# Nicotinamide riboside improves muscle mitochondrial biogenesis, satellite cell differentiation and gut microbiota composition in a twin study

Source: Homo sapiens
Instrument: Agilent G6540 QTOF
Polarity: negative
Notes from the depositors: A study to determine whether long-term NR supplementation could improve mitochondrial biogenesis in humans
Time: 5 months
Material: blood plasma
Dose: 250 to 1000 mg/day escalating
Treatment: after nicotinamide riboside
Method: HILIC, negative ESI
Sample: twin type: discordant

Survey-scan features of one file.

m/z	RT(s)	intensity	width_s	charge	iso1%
292.988	260	9.2e2	16	-	-
847.005	260	8.4e2	21	-	-
418.994	261	1.2e3	15	-	-
414.998	261	1.1e3	13	-	-
388.995	261	1.1e3	12	-	-
316.998	261	8.9e2	5	-	-
594.994	261	8.7e2	10	-	-
711.000	261	8.5e2	10	-	-
703.002	261	8.2e2	11	-	-
350.992	262	1.3e3	28	-	-
667.001	262	9.4e2	24	-	-
643.007	262	9.0e2	7	-	-
857.008	262	8.7e2	13	-	-
502.991	262	1.0e3	12	-	-
727.002	262	1.0e3	9	-	-
713.004	262	1.0e3	38	-	-
626.993	262	1.0e3	7	-	-
534.992	262	9.7e2	12	-	-
322.991	262	9.3e2	6	-	-
180.990	262	8.9e2	18	-	-
654.996	262	8.7e2	7	-	-
577.000	262	8.7e2	10	-	-
706.999	262	8.4e2	15	-	-
408.990	263	1.1e3	6	-	-
606.999	263	8.9e2	5	-	-
294.987	263	1.2e3	15	-	-
482.992	263	9.0e2	13	-	-
416.996	263	8.9e2	17	-	-
304.994	263	8.7e2	7	-	-
354.994	263	8.5e2	4	-	-
364.994	263	8.1e2	10	-	-
400.995	264	1.2e3	19	-	-
501.000	264	1.1e3	4	-	-
484.998	264	1.1e3	12	-	-
449.000	264	1.0e3	16	-	-
470.996	264	9.1e2	4	-	-
306.994	264	8.8e2	9	-	-
701.005	264	8.5e2	12	-	-
521.001	264	8.3e2	6	-	-
582.990	264	8.2e2	8	-	-
720.998	264	8.1e2	14	-	-
851.011	264	8.1e2	14	-	-
552.994	265	1.2e3	18	-	-
508.996	265	1.1e3	15	-	-
609.000	265	1.1e3	26	-	-
647.002	265	1.0e3	25	-	-
486.998	265	1.0e3	12	-	-
532.999	265	9.9e2	29	-	-
604.995	265	9.7e2	9	-	-
392.991	265	9.6e2	15	-	-
470.990	265	9.1e2	8	-	-
348.996	265	8.5e2	4	-	-
566.991	265	8.4e2	14	-	-
356.996	265	1.2e3	16	-	-
630.999	265	1.2e3	18	-	-
382.997	265	1.2e3	41	-	-
374.993	265	1.2e3	15	-	-
549.000	265	1.1e3	17	-	-
653.005	265	1.1e3	4	-	-
250.995	265	1.0e3	23	-	-
431.000	265	9.6e2	4	-	-
424.997	265	9.6e2	7	-	-
284.998	265	9.5e2	12	-	-
657.002	265	9.2e2	28	-	-
595.002	265	8.9e2	6	-	-
456.992	265	8.8e2	9	-	-
546.993	265	8.8e2	11	-	-
252.991	265	8.6e2	13	-	-
869.006	265	8.3e2	8	-	-
236.980	265	8.3e2	10	-	-
434.992	266	9.6e2	12	-	-
673.000	266	9.6e2	18	-	-
461.000	266	9.2e2	4	-	-
742.997	266	8.9e2	16	-	-
929.008	266	8.8e2	42	-	-
635.000	266	8.8e2	9	-	-
242.987	266	8.6e2	9	-	-
473.000	266	1.1e3	37	-	-
389.001	266	1.1e3	4	-	-
466.996	266	1.1e3	13	-	-
761.007	266	9.2e2	12	-	-
414.996	266	9.1e2	9	-	-
691.007	266	8.7e2	19	-	-
332.997	267	1.1e3	20	-	-
544.988	267	1.1e3	13	-	-
602.996	267	9.6e2	21	-	-
763.010	267	9.4e2	6	-	-
695.002	267	9.2e2	7	-	-
488.992	267	8.7e2	7	-	-
322.997	267	8.5e2	7	-	-
1033.990	267	8.4e2	40	1	66
362.996	267	8.4e2	8	-	-
677.007	267	8.1e2	12	-	-
729.003	267	8.1e2	9	-	-
318.988	268	9.8e2	10	-	-
598.995	268	9.2e2	7	-	-
510.996	268	8.6e2	6	-	-
590.996	268	8.3e2	4	-	-
670.997	268	8.3e2	6	-	-
650.998	268	8.2e2	21	-	-
767.003	268	8.1e2	19	-	-
480.998	268	9.9e2	12	-	-
304.989	268	9.8e2	3	-	-
346.996	268	9.3e2	20	-	-
514.997	268	9.2e2	13	-	-
588.995	268	9.1e2	10	-	-
493.000	268	9.1e2	13	-	-
656.994	268	8.0e2	4	-	-
334.995	269	1.1e3	24	-	-
344.986	269	1.0e3	11	-	-
430.995	269	9.8e2	7	-	-
568.996	269	9.3e2	13	-	-
794.996	269	9.1e2	24	-	-
394.992	269	9.1e2	12	-	-
693.005	269	8.1e2	4	-	-
354.992	269	8.1e2	7	-	-
664.995	269	8.0e2	7	-	-
338.993	269	1.0e3	14	-	-
470.996	269	9.3e2	6	-	-
563.000	269	9.3e2	10	-	-
370.993	269	8.6e2	15	-	-
586.997	269	8.4e2	7	-	-
386.993	269	8.2e2	5	-	-
582.993	270	1.1e3	4	-	-
336.991	270	1.0e3	9	-	-
380.997	270	9.6e2	9	-	-
256.986	270	9.3e2	7	-	-
484.989	270	8.4e2	5	-	-
410.991	271	1.1e3	20	-	-
559.001	271	9.4e2	12	-	-
455.001	271	8.6e2	9	-	-
571.002	271	8.6e2	2	-	-
597.003	271	8.6e2	16	-	-
500.998	271	1.0e3	7	-	-
440.998	271	1.0e3	6	-	-
424.992	271	9.4e2	4	-	-
538.990	271	9.0e2	5	-	-
590.999	271	8.7e2	3	-	-
450.990	271	8.6e2	6	-	-
306.997	271	8.2e2	5	-	-
520.999	271	8.1e2	4	-	-
394.985	272	1.0e3	8	-	-
280.987	272	9.6e2	5	-	-
540.993	272	9.1e2	12	-	-
436.992	272	9.0e2	7	-	-
502.995	272	8.9e2	2	-	-
226.993	272	8.4e2	6	-	-
657.002	272	8.2e2	7	-	-
594.995	273	9.6e2	10	-	-
714.997	273	8.3e2	4	-	-
589.898	278	8.1e2	6	-	-
453.927	279	8.5e2	7	-	-
1404.742	280	8.9e2	10	-	-
1166.791	280	1.2e3	6	-	-
962.833	281	1.1e3	7	-	-
894.843	281	9.3e2	10	-	-
826.856	281	8.9e2	13	2	59
1234.785	281	8.5e2	7	-	-
1030.817	282	1.2e3	6	-	-
1268.772	282	1.2e3	11	-	-
1098.805	282	1.1e3	9	-	-
1234.775	282	8.2e2	11	-	-
684.994	283	8.8e2	18	-	-
368.993	284	8.7e2	4	-	-
503.000	284	8.4e2	6	-	-
326.991	285	1.2e3	4	-	-
458.994	285	9.9e2	15	-	-
550.993	285	8.8e2	41	-	-
430.993	286	9.2e2	8	-	-
692.999	286	8.4e2	14	-	-
540.990	286	8.2e2	8	-	-
242.988	287	9.0e2	4	-	-
300.991	287	8.8e2	10	-	-
646.997	287	8.3e2	13	-	-
400.997	287	8.2e2	9	-	-
432.997	287	8.1e2	7	-	-
322.996	287	1.1e3	7	-	-
318.986	287	1.1e3	18	-	-
230.987	287	8.4e2	5	-	-
468.994	288	9.5e2	15	-	-
426.989	288	9.4e2	7	-	-
434.993	288	9.1e2	6	-	-
280.984	288	8.7e2	9	-	-
488.999	288	8.4e2	9	-	-
526.996	289	9.0e2	14	-	-
360.992	289	8.3e2	20	-	-
428.993	290	8.7e2	19	-	-
374.990	290	1.0e3	15	-	-
436.995	290	8.5e2	9	-	-
372.999	290	8.1e2	6	-	-
382.999	291	9.2e2	12	-	-
470.990	291	8.4e2	15	-	-
530.992	291	9.6e2	2	-	-
537.002	291	8.4e2	7	-	-
350.993	293	1.1e3	10	-	-
490.994	293	1.0e3	7	-	-
603.002	293	1.0e3	11	-	-
406.994	293	1.0e3	18	-	-
344.985	294	1.1e3	9	-	-
442.994	294	8.9e2	14	-	-
508.990	294	8.3e2	10	-	-
230.989	294	8.2e2	9	-	-
346.992	294	8.1e2	15	-	-
456.996	295	9.6e2	16	-	-
368.992	295	9.3e2	4	-	-
356.996	295	1.2e3	17	-	-
440.996	295	1.1e3	16	-	-
514.995	295	1.0e3	7	-	-
432.994	295	9.9e2	9	-	-
338.996	296	9.7e2	18	-	-
320.997	296	8.7e2	4	-	-
379.008	296	8.7e2	2	-	-
425.012	296	8.6e2	2	-	-
256.989	297	1.1e3	13	-	-
704.997	298	8.2e2	17	-	-
694.993	298	8.0e2	18	-	-
540.989	298	9.1e2	12	-	-
298.998	298	9.1e2	8	-	-
334.991	298	8.5e2	7	-	-
520.995	298	8.4e2	4	-	-
264.994	300	1.3e3	10	-	-
554.995	300	9.7e2	12	-	-
441.000	301	1.1e3	9	-	-
638.996	301	1.1e3	18	-	-
462.991	301	1.0e3	29	-	-
552.998	301	1.0e3	26	-	-
444.982	301	1.0e3	4	-	-
348.993	301	9.7e2	19	-	-
542.997	301	8.6e2	34	-	-
350.997	301	8.5e2	5	-	-
770.998	301	8.3e2	9	-	-
522.998	301	1.2e3	16	-	-
438.996	301	9.0e2	17	-	-
565.002	301	8.6e2	4	-	-
691.009	301	8.5e2	20	-	-
403.000	301	8.5e2	10	-	-
374.991	302	1.2e3	8	-	-
306.998	302	1.1e3	7	-	-
426.985	302	1.1e3	5	-	-
452.996	302	1.0e3	21	-	-
280.985	302	9.3e2	14	-	-
386.992	302	9.3e2	20	-	-
296.999	302	9.3e2	13	-	-
521.000	302	9.2e2	5	-	-
654.994	302	9.0e2	4	-	-
717.006	302	8.8e2	18	-	-
775.004	302	8.8e2	28	-	-
288.995	302	8.7e2	12	-	-
625.000	302	8.6e2	19	-	-
318.982	302	8.5e2	4	-	-
547.005	302	8.2e2	4	-	-
629.004	302	1.1e3	7	-	-
452.923	302	1.1e3	7	-	-
562.996	302	9.8e2	17	-	-
683.000	302	9.0e2	26	-	-
454.996	302	9.0e2	4	-	-
464.998	302	8.9e2	23	-	-
416.999	302	8.8e2	11	-	-
822.989	302	8.4e2	8	-	-
430.990	302	8.3e2	7	-	-
302.988	302	8.1e2	6	-	-
338.995	303	9.8e2	4	-	-
646.995	303	9.3e2	10	-	-
484.996	303	9.0e2	7	-	-
566.996	303	8.6e2	19	-	-
392.996	303	8.6e2	23	-	-
492.988	304	9.0e2	7	-	-
524.995	304	8.8e2	10	-	-
388.998	304	8.6e2	7	-	-
653.000	304	8.9e2	6	-	-
432.994	304	8.5e2	4	-	-
587.002	305	8.3e2	15	-	-
362.988	305	8.1e2	13	-	-
636.994	306	9.2e2	5	-	-
557.003	307	8.1e2	12	-	-
312.990	307	8.3e2	17	-	-
468.994	308	1.3e3	34	-	-
632.998	308	8.7e2	22	-	-
314.992	308	8.6e2	15	-	-
250.994	309	8.8e2	15	-	-
426.990	309	8.7e2	11	-	-
536.996	309	8.5e2	9	-	-
526.995	310	9.0e2	21	-	-
571.000	310	8.9e2	9	-	-
456.991	310	8.7e2	13	-	-
674.999	310	8.3e2	14	-	-
574.995	310	8.1e2	12	-	-
472.996	311	1.3e3	17	-	-
388.996	311	1.1e3	16	-	-
436.991	311	1.0e3	12	-	-
526.999	311	9.9e2	10	-	-
286.993	311	9.5e2	11	-	-
584.996	311	9.2e2	29	-	-
594.994	311	9.2e2	21	-	-
372.997	311	9.1e2	19	-	-
334.996	311	9.0e2	10	-	-
637.003	312	1.0e3	14	-	-
695.001	312	8.9e2	4	-	-
192.991	312	8.4e2	28	-	-
568.993	312	8.4e2	20	-	-
578.999	312	8.1e2	35	-	-
180.060	312	1.3e3	6	-	-
458.992	312	1.1e3	31	-	-
614.999	312	1.0e3	44	-	-
618.996	312	9.4e2	25	-	-
510.995	312	8.2e2	3	-	-
292.986	313	9.8e2	32	-	-
370.999	313	9.6e2	22	-	-
606.999	313	9.4e2	18	-	-
622.996	313	9.4e2	27	-	-
386.990	313	1.1e3	11	-	-
400.997	313	1.1e3	36	-	-
368.994	313	1.0e3	7	-	-
520.998	313	1.0e3	15	-	-
486.990	313	9.5e2	7	-	-
673.002	313	9.2e2	6	-	-
456.996	313	8.9e2	12	-	-
556.997	313	8.8e2	10	-	-
580.997	313	8.6e2	18	-	-
478.998	313	8.5e2	22	-	-
645.001	313	8.2e2	15	-	-
230.988	314	1.2e3	29	-	-
544.995	315	9.6e2	36	-	-
761.004	315	9.5e2	10	-	-
240.990	315	9.2e2	6	-	-
426.992	315	8.8e2	10	-	-
749.010	315	8.7e2	4	-	-
689.000	315	8.6e2	21	-	-
669.001	315	8.0e2	26	-	-
306.998	315	1.2e3	8	-	-
438.995	315	9.9e2	21	-	-
470.997	315	8.9e2	21	-	-
484.998	315	8.2e2	14	-	-
284.997	315	8.2e2	14	-	-
512.997	315	8.0e2	6	-	-
350.996	316	1.2e3	21	-	-
356.994	316	1.1e3	18	-	-
180.988	316	1.0e3	25	-	-
553.003	316	9.4e2	4	-	-
514.998	316	9.2e2	29	-	-
599.000	316	9.0e2	24	-	-
316.994	316	8.9e2	8	-	-
242.988	316	8.6e2	27	-	-
224.997	316	8.4e2	10	-	-
524.996	316	8.4e2	23	-	-
506.997	316	8.4e2	17	-	-
751.003	316	8.3e2	30	-	-
340.999	317	1.1e3	13	-	-
346.995	317	9.4e2	31	-	-
679.005	317	9.2e2	38	-	-
466.997	317	9.0e2	20	-	-
536.996	317	8.3e2	3	-	-
894.997	317	8.1e2	5	-	-
569.007	317	8.1e2	12	-	-
488.995	317	1.1e3	12	-	-
505.005	317	1.1e3	20	-	-
406.993	317	1.1e3	17	-	-
402.997	317	1.0e3	7	-	-
498.997	317	9.8e2	35	-	-
436.993	317	9.5e2	8	-	-
367.001	317	9.4e2	6	-	-
538.994	317	9.2e2	7	-	-
61.988	317	8.7e2	18	-	-
105.019	317	8.4e2	12	-	-
274.994	318	1.2e3	23	-	-
254.990	318	1.1e3	11	-	-
582.997	318	1.0e3	51	-	-
566.998	318	9.8e2	15	-	-
651.000	318	9.6e2	12	-	-
422.999	318	9.5e2	51	-	-
518.995	318	9.4e2	17	-	-
665.009	318	8.1e2	7	-	-
428.996	318	8.1e2	9	-	-
354.992	318	1.0e3	4	-	-
242.052	318	9.8e2	10	-	-
510.999	318	9.8e2	9	-	-
404.991	318	8.9e2	4	-	-
560.998	318	8.8e2	8	-	-
635.005	318	8.8e2	5	-	-
694.991	318	8.6e2	13	-	-
486.996	318	8.3e2	17	-	-
743.004	318	8.2e2	24	-	-
332.999	319	1.1e3	25	-	-
444.986	319	9.9e2	27	-	-
616.999	319	8.6e2	20	-	-
378.994	320	1.1e3	5	-	-
291.006	320	1.0e3	11	-	-
611.000	320	1.0e3	13	-	-
396.994	320	9.9e2	20	-	-
131.035	320	9.5e2	14	-	-
600.995	320	9.3e2	12	-	-
383.003	320	9.2e2	9	-	-
295.054	320	9.0e2	17	-	-
228.991	320	8.7e2	15	-	-
424.992	320	8.5e2	23	-	-
532.998	320	1.3e3	20	-	-
71.014	320	1.1e3	14	-	-
386.996	320	1.1e3	8	-	-
549.003	320	1.1e3	12	-	-
534.997	320	1.0e3	46	-	-
